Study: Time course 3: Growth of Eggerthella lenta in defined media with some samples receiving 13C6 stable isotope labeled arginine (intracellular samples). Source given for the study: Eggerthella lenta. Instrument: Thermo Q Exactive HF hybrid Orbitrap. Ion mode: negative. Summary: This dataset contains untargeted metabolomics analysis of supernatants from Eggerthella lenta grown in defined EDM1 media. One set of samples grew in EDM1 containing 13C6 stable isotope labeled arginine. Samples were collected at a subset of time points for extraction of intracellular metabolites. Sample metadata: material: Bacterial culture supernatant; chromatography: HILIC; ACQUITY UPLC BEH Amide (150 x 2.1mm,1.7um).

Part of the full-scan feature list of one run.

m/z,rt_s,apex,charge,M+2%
117.0195,164,4.9e5,-,-
128.0355,164,3.9e5,-,-
105.0172,164,1.7e5,-,-
104.0209,167,8.8e4,-,-
61.9883,168,2.3e6,-,-
89.0053,168,2.5e5,-,-
133.0121,168,1.3e5,-,-
204.0177,168,1.2e5,-,-
135.0107,169,3.2e5,-,-
205.0141,169,1.5e5,-,-
130.0510,169,1.0e5,-,-
116.0354,169,4.1e5,-,-
68.9958,171,1.9e5,-,-
91.0038,172,2.6e6,-,-
61.9883,172,2.0e6,-,-
116.0354,175,3.8e5,-,-
61.9883,176,2.2e6,-,-
116.9286,182,2.9e5,-,-
91.0038,183,2.9e6,-,-
117.0194,183,5.5e5,-,-
118.0510,184,9.6e4,-,-
128.0354,189,4.4e5,-,-
116.0354,189,4.1e5,-,-
61.9883,190,2.1e6,-,-
105.9895,190,3.5e5,-,-
116.9286,190,2.9e5,-,-
130.0510,190,9.9e4,-,-
117.0194,197,5.3e5,-,-
128.0354,197,4.8e5,-,-
116.9286,197,3.0e5,-,-
100.9337,197,2.0e5,-,-
116.0354,198,3.8e5,-,-
61.9884,200,1.5e6,-,-
181.0719,201,2.4e5,1,-
116.0354,204,3.8e5,-,-
91.0037,205,2.7e6,-,-
61.9883,205,1.9e6,-,-
117.0194,205,5.0e5,-,-
116.9286,205,3.1e5,-,-
91.0038,209,2.8e6,-,-
117.0194,209,5.1e5,-,-
116.0354,209,4.3e5,-,-
68.9958,209,2.0e5,-,-
128.0354,210,5.1e5,-,-
61.9883,212,1.9e6,-,-
61.9883,215,1.9e6,-,-
100.9337,215,2.0e5,-,-
61.9883,219,1.9e6,-,-
118.0510,219,9.8e4,-,-
61.9883,220,1.8e6,-,-
116.0354,223,3.7e5,-,-
116.9286,223,2.8e5,-,-
68.9958,223,2.0e5,-,-
61.9883,224,1.9e6,-,-
117.0194,226,1.5e6,1,1
100.9337,227,1.9e5,-,-
116.9285,228,2.6e5,-,-
128.0356,229,3.7e5,-,-
116.9286,229,2.9e5,-,-
89.0245,230,1.7e5,-,-
116.0354,233,3.9e5,-,-
91.0038,234,2.7e6,-,-
89.0245,234,1.8e5,-,-
68.9958,234,1.8e5,-,-
61.9883,235,1.7e6,-,-
89.0245,237,1.9e5,1,27
100.9337,237,2.1e5,-,-
255.8224,237,2.0e5,-,-
257.8194,237,2.0e5,-,-
105.9895,238,3.6e5,-,-
116.0354,240,3.7e5,-,-
115.9208,241,4.2e5,-,-
89.0245,241,1.9e5,-,-
112.9857,242,2.4e6,-,-
68.9958,242,3.0e5,-,-
299.9193,243,8.7e4,1,-
116.0353,245,3.3e5,-,-
117.0195,246,4.5e5,-,-
235.9263,249,6.4e5,-,-
117.0194,249,6.1e5,-,-
105.9895,249,3.6e5,-,-
116.9286,249,2.6e5,-,-
89.0245,249,1.9e5,-,-
118.0510,249,1.0e5,-,-
91.0037,251,2.7e6,-,-
61.9883,251,1.9e6,-,-
128.0354,251,5.6e5,-,-
116.0354,251,4.0e5,-,-
130.0510,251,1.1e5,-,-
68.9958,253,2.5e5,-,-
91.0038,255,2.6e6,-,-
61.9883,255,1.9e6,-,-
116.9286,255,2.5e5,-,-
61.9883,257,1.8e6,-,-
91.0037,258,2.8e6,-,-
117.0194,258,5.6e5,-,-
68.9958,258,2.2e5,-,-
116.9286,261,2.5e5,-,-
116.0354,262,4.0e5,-,-
91.0038,263,2.8e6,-,-
61.9883,263,1.9e6,-,-
117.0194,264,5.8e5,-,-
105.9895,264,3.2e5,-,-
68.9958,264,2.0e5,-,-
61.9883,264,1.9e6,-,-
128.0355,265,4.3e5,-,-
91.0038,267,2.5e6,-,-
89.0245,269,1.3e5,1,-
116.0354,270,4.0e5,-,-
134.0473,270,1.0e5,-,-
61.9883,273,1.9e6,-,-
89.0245,273,1.4e5,-,-
241.8992,274,2.1e6,-,-
117.0194,274,5.5e5,-,-
116.0354,274,3.9e5,-,-
102.9488,274,2.6e5,-,-
195.9061,274,1.8e5,-,-
239.9037,274,1.7e5,-,-
240.9023,277,1.3e5,-,-
224.9089,279,4.1e5,-,-
61.9883,282,2.0e6,-,-
128.0354,282,5.6e5,-,-
116.9286,282,2.4e5,-,-
118.0510,282,9.7e4,-,-
112.9857,284,1.4e6,-,-
128.0354,284,5.3e5,-,-
145.9418,284,1.0e5,-,-
144.9433,284,1.0e5,-,-
116.0354,285,4.7e5,-,-
61.9883,288,1.8e6,-,-
91.0037,290,2.9e6,-,-
61.9883,290,2.0e6,-,-
117.0194,290,5.7e5,-,-
116.9286,290,2.4e5,-,-
118.0510,293,1.1e5,-,-
61.9883,294,2.0e6,-,-
117.0194,294,5.6e5,-,-
91.0038,298,2.8e6,-,-
116.0354,299,4.8e5,-,-
102.9488,299,2.7e5,1,-
116.9286,299,2.1e5,-,-
336.8590,299,1.4e5,1,-
116.0717,299,8.7e4,-,-
91.0038,302,2.7e6,-,-
61.9883,302,1.8e6,-,-
116.0354,302,5.0e5,-,-
386.8416,302,1.2e5,-,-
61.9883,304,1.5e6,-,-
112.9857,307,1.3e6,-,-
197.8899,307,2.8e5,-,-
116.9286,307,2.2e5,-,-
68.9958,307,1.5e5,-,-
199.8869,307,9.2e4,-,-
61.9883,308,1.8e6,-,-
61.9883,311,1.8e6,-,-
160.8421,311,5.4e5,-,-
130.0510,311,1.3e5,-,-
91.0037,311,3.0e6,-,-
61.9882,311,1.7e6,-,-
116.9286,317,1.7e5,-,-
91.0037,319,2.8e6,-,-
61.9883,319,1.8e6,-,-
116.0354,319,6.0e5,-,-
116.9286,322,2.1e5,-,-
124.9840,322,1.1e5,-,-
116.0354,323,6.0e5,-,-
98.0248,323,9.4e4,-,-
117.0194,324,7.5e5,-,-
111.0200,324,1.3e5,-,-
130.0510,325,1.6e5,-,-
61.9883,327,1.8e6,-,-
116.9286,327,1.8e5,-,-
61.9883,329,1.6e6,-,-
124.9840,329,1.1e5,-,-
91.0038,332,2.7e6,-,-
116.9285,335,2.0e5,-,-
124.9840,336,1.4e5,-,-
89.0245,336,1.2e5,-,-
61.9883,337,1.9e6,-,-
111.0200,337,1.2e5,-,-
91.0038,340,2.8e6,-,-
116.0717,340,9.8e4,-,-
116.9286,342,1.8e5,-,-
61.9883,344,1.9e6,-,-
116.9286,345,1.7e5,-,-
165.0225,345,8.7e4,-,-
61.9883,349,2.0e6,-,-
130.0874,352,2.0e5,-,-
116.9286,352,1.8e5,-,-
105.9895,352,1.7e5,-,-
130.0510,352,1.4e5,-,-
124.9840,353,1.2e5,-,-
91.0037,354,2.8e6,-,-
112.9857,354,1.1e6,-,-
89.0245,354,1.1e5,-,-
91.0038,358,2.7e6,-,-
146.9660,358,1.0e6,-,-
130.0510,358,1.3e5,-,-
89.0245,358,1.1e5,-,-
61.9883,358,2.1e6,-,-
116.0354,358,6.0e5,-,-
116.9286,358,1.7e5,-,-
118.0510,358,1.4e5,-,-
102.0197,358,1.2e5,-,-
165.0225,358,9.1e4,-,-
61.9882,360,1.9e6,-,-
116.0354,363,5.0e5,-,-
61.9882,366,1.8e6,-,-
61.9883,367,1.9e6,-,-
116.0354,367,5.3e5,-,-
89.0245,367,1.2e5,-,-
102.0197,367,1.0e5,-,-
91.0038,367,3.0e6,-,-
61.9883,367,1.9e6,-,-
130.0510,368,1.2e5,-,-
124.9840,372,1.1e5,-,-
61.9883,374,1.8e6,-,-
61.9883,377,1.9e6,-,-
61.9883,378,1.9e6,-,-
61.9883,380,2.0e6,-,-
117.0194,380,8.0e5,-,-
116.0354,380,5.7e5,-,-
118.0510,380,1.4e5,-,-
111.0200,380,1.3e5,-,-
130.0510,380,1.2e5,-,-
112.9857,383,1.0e6,-,-
129.9758,384,8.6e4,-,-
136.9098,385,9.2e4,-,-
61.9883,387,1.6e6,-,-
258.9160,388,9.7e4,-,-
134.8654,391,9.1e5,-,-
164.8362,391,7.4e5,-,-
191.8552,391,3.5e5,-,-
136.8631,391,3.1e5,-,-
143.8651,391,2.0e5,-,-
128.8781,391,1.1e5,-,-
132.8679,392,9.9e5,-,-
61.9883,392,1.7e6,-,-
112.9857,392,8.6e5,-,-
180.8997,392,2.2e5,-,-
116.9285,393,1.8e5,-,-
187.8612,395,3.9e6,1,60
141.8681,395,3.5e5,-,-
185.8658,395,2.4e5,-,-
160.8422,396,5.3e6,-,-
162.8392,396,4.9e6,1,30
170.8709,396,2.9e5,-,-
126.8810,396,1.8e5,-,-
172.8679,396,1.8e5,-,-
166.8332,396,1.3e5,-,-
158.8468,397,3.0e5,-,-
161.8425,397,1.2e5,-,-
255.8225,397,6.5e6,-,-
257.8194,397,6.4e6,-,-
197.8081,397,5.6e6,1,46
195.8111,397,4.6e6,1,-
259.8163,397,2.2e6,-,-
205.8398,397,8.7e5,-,-
207.8369,397,8.6e5,-,-
219.8455,397,6.8e5,-,-
201.8022,397,5.5e5,-,-
297.8693,397,5.1e5,1,97
256.8222,397,4.4e5,-,-
258.8190,397,4.3e5,-,-
253.8270,397,4.1e5,-,-
215.8686,397,4.0e5,-,-
263.8896,397,2.9e5,-,-
193.8157,397,2.8e5,-,-
261.8133,397,2.8e5,-,-
209.8339,397,2.7e5,-,-
217.8656,397,2.4e5,-,-
125.8731,397,1.8e5,-,-
172.8425,397,1.5e5,-,-
174.8396,397,1.5e5,-,-
130.0509,397,1.4e5,-,-
260.8160,397,1.4e5,-,-
118.0510,397,1.3e5,-,-
92.9280,397,1.1e5,-,-
127.8702,397,9.5e4,-,-
223.8395,397,9.3e4,-,-
91.0037,398,2.9e6,-,-
116.0354,398,6.3e5,-,-
265.8511,398,5.9e5,-,-
261.8925,398,4.3e5,-,-
221.8426,398,4.2e5,-,-
267.8481,398,4.0e5,-,-
153.8686,398,3.5e5,-,-
155.8657,398,2.3e5,-,-
301.8633,398,1.8e5,-,-
182.8713,398,1.8e5,-,-
117.9287,398,1.4e5,-,-
232.8537,398,1.2e5,-,-
184.8684,398,1.1e5,-,-
192.9001,398,1.1e5,-,-
315.8335,399,7.0e5,1,72
169.8340,399,3.4e5,-,-
167.8368,399,2.9e5,-,-
171.8316,399,1.8e5,-,-
101.9338,399,1.7e5,-,-
357.8807,399,1.2e5,1,72
319.8273,399,1.2e5,-,-
231.9318,400,1.1e6,-,-
213.8799,400,4.4e5,-,-
116.9209,400,4.3e5,-,-
187.9419,400,2.1e5,-,-
113.9262,400,1.9e5,-,-
215.8769,400,1.6e5,-,-
146.9660,400,1.5e5,-,-
232.9315,400,1.1e5,1,-
325.8624,400,1.1e5,1,45
98.9392,402,3.2e5,1,-
91.0038,403,2.4e6,-,-
117.0194,403,1.0e6,-,-
99.9258,403,4.4e5,1,-
116.9211,405,9.8e5,-,-
61.9883,405,6.3e5,-,-
163.8975,405,4.1e5,-,-
129.9363,405,1.8e5,-,-
165.8944,405,1.3e5,-,-
116.9285,406,2.7e6,-,-
173.9262,406,1.1e6,1,3
99.9259,406,4.8e5,-,-
216.8539,406,3.0e5,1,-
115.9439,406,1.5e5,-,-
100.9520,406,1.4e5,-,-
199.8511,406,1.2e5,-,-
294.8311,406,1.1e5,1,12
243.8995,406,8.7e4,-,-
200.8590,407,5.4e5,-,-
119.9075,407,1.4e5,-,-
335.9123,407,1.0e5,-,-
312.8364,407,9.7e4,-,-
244.8488,408,2.5e5,-,-
234.8200,408,2.1e5,-,-
100.9155,408,1.4e5,-,-
116.9211,408,9.5e5,-,-
98.9393,408,4.3e5,-,-
117.9191,410,3.0e5,-,-
100.9144,410,1.2e5,-,-
91.0037,411,2.8e6,-,-
134.8947,411,1.9e6,-,-
136.8917,411,6.2e5,-,-
128.9596,411,4.2e5,-,-
328.8104,411,2.6e5,1,13
135.8948,411,2.2e5,1,31
192.9289,411,1.4e5,-,-
132.9002,411,9.3e4,-,-
115.9207,412,1.0e7,-,-
116.9285,412,2.8e6,-,-
117.0193,412,1.1e6,-,-
118.0510,412,1.4e5,-,-
132.9235,412,9.2e4,-,-
144.9547,412,1.1e5,-,-
113.9263,413,5.5e5,-,-
61.9883,414,5.3e5,-,-
112.9857,414,4.2e5,-,-
115.8991,414,1.4e5,-,-
100.9526,414,1.2e5,-,-
100.9160,414,1.1e5,-,-
117.0194,416,1.1e6,-,-
115.9207,416,9.6e6,-,-
255.8223,416,6.5e5,-,-
257.8194,416,6.1e5,-,-
259.8163,416,2.2e5,-,-
315.8335,416,1.6e5,-,-
197.8080,416,1.5e5,-,-
195.8110,416,1.4e5,-,-
144.8927,416,1.1e5,-,-
317.8304,417,1.2e5,-,-
219.8454,418,1.5e5,-,-
213.8799,418,4.1e5,-,-
265.8511,418,2.0e5,-,-
167.8367,418,1.9e5,-,-
215.8768,418,1.5e5,-,-
171.8316,418,1.1e5,-,-
221.8425,418,1.0e5,-,-
91.0037,419,2.6e6,-,-
112.9857,419,4.3e5,-,-
130.0509,419,1.7e5,-,-
89.0245,419,1.5e5,-,-
267.8481,419,1.3e5,-,-
98.0248,419,1.1e5,-,-
61.9883,420,8.1e5,-,-
169.8340,420,2.6e5,-,-
294.8311,420,1.2e5,1,-
177.9032,420,2.2e5,-,-
325.8624,420,1.1e5,1,-
116.0353,425,6.6e5,-,-
335.8913,425,1.9e5,1,-
130.0509,425,1.6e5,-,-
61.9883,429,7.3e5,-,-
216.8538,429,2.7e5,1,-
115.9207,429,1.1e7,-,-
117.0193,429,1.4e6,-,-
116.9210,429,1.3e6,-,-
112.9857,429,5.1e5,-,-
99.9259,429,5.0e5,-,-
142.9290,429,4.2e5,-,-
117.9191,429,3.4e5,-,-
146.9217,429,2.2e5,-,-
